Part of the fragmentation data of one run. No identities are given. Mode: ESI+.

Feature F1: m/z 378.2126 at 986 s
mass/charge: 97.1095 99.0273 101.1062 109.1004 111.0937 113.0258 115.0272 122.9799 141.1406 142.1030 157.0926 231.2180 248.1388 318.2920 343.1935 360.2212 361.1452 369.0951
Height: 37 57 16 16 16 60 49 21 26 14 22 13 25 20 17 100 81 27

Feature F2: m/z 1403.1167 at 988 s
mass/charge: 683.5012 701.5630 702.5311 715.5750 884.5908 885.6112
Height: 2 100 40 3 75 36

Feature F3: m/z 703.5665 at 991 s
mass/charge: 184.0707 185.0614 186.0385 684.6757 685.5701
Height: 100 31 10 4 12

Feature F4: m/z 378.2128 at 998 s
mass/charge: 93.0685 99.0642 101.1235 113.1385 115.1113 116.1352 123.1078 137.1340 141.1104 157.1461 191.1955 195.1920 248.2738 301.2357 318.1132 356.0833 360.3210 361.2079
Height: 16 66 26 48 67 15 27 18 38 44 16 22 39 13 31 16 100 92

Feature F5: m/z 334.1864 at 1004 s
mass/charge: 99.1308 101.0673 111.0548 115.1361 123.1659 149.0910 157.0681 167.0813 169.1854 171.1964 215.1906 257.1805 271.2382 274.0812 292.1811 299.2006 316.2871 317.2637
Height: 11 21 11 35 19 18 13 13 18 23 13 8 15 17 12 15 63 100

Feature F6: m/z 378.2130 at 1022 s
mass/charge: 97.1314 99.0562 101.1377 111.1019 113.1033 115.1427 123.1320 141.1089 142.1132 157.1391 159.1440 171.0988 213.1182 248.2247 318.2119 343.2836 360.1766 361.2602
Height: 46 59 22 26 19 34 13 30 13 35 15 14 11 23 28 13 100 82

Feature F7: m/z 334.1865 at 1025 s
mass/charge: 101.0729 115.1430 123.1561 141.1335 149.1833 155.1705 157.1338 167.1690 169.1317 171.2020 183.1546 215.2386 256.2892 271.3244 298.3667 299.2158 316.2492 317.1332
Height: 43 28 12 9 13 10 21 9 19 33 6 21 6 9 8 16 78 100

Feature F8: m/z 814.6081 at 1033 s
mass/charge: 128.8910 146.9820 169.1822 169.8234 184.0736 225.2218 319.2773 573.4182 609.4878 631.4705 668.8560 755.4680
Height: 4 46 3 3 70 6 4 4 17 100 5 9

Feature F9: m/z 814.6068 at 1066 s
mass/charge: 104.1101 184.0737 319.1313 346.9648 361.9968 407.1387 502.3286 503.3226 649.1590 732.1594 739.2738 751.2330 814.5961
Height: 7 100 5 7 6 6 25 11 8 5 6 8 22

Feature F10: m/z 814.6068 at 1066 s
mass/charge: 502.4233 503.4906 672.8687 673.7598 674.7296 755.5761 756.6205 779.7480 796.4579 797.6219
Height: 5 3 3 10 3 7 100 2 2 2

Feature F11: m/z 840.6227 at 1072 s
mass/charge: 494.7398 502.3199 599.6033 624.4338 657.5450 658.6441 703.6050 710.5874 753.2090 755.9924 780.5495 781.5531 782.6586 804.7670 805.6514 822.0448 822.8212 823.6974
Height: 5 15 15 6 18 6 5 9 7 6 24 100 55 12 14 9 25 10

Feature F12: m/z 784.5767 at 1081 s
mass/charge: 184.0487 185.0199 186.0319 724.4384 725.4787
Height: 100 20 5 4 7

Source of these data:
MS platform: LTQ Velos ETD
Method: LC-MS/MS lipidomics positive mode
Run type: pooled QC
Title: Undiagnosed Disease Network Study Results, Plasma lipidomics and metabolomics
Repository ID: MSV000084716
